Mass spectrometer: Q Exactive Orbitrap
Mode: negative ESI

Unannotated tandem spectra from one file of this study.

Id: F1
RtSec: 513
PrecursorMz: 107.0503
mz: [66.9024, 98.2279, 107.0503]
intensity: [0.01, 0.01, 1.00]
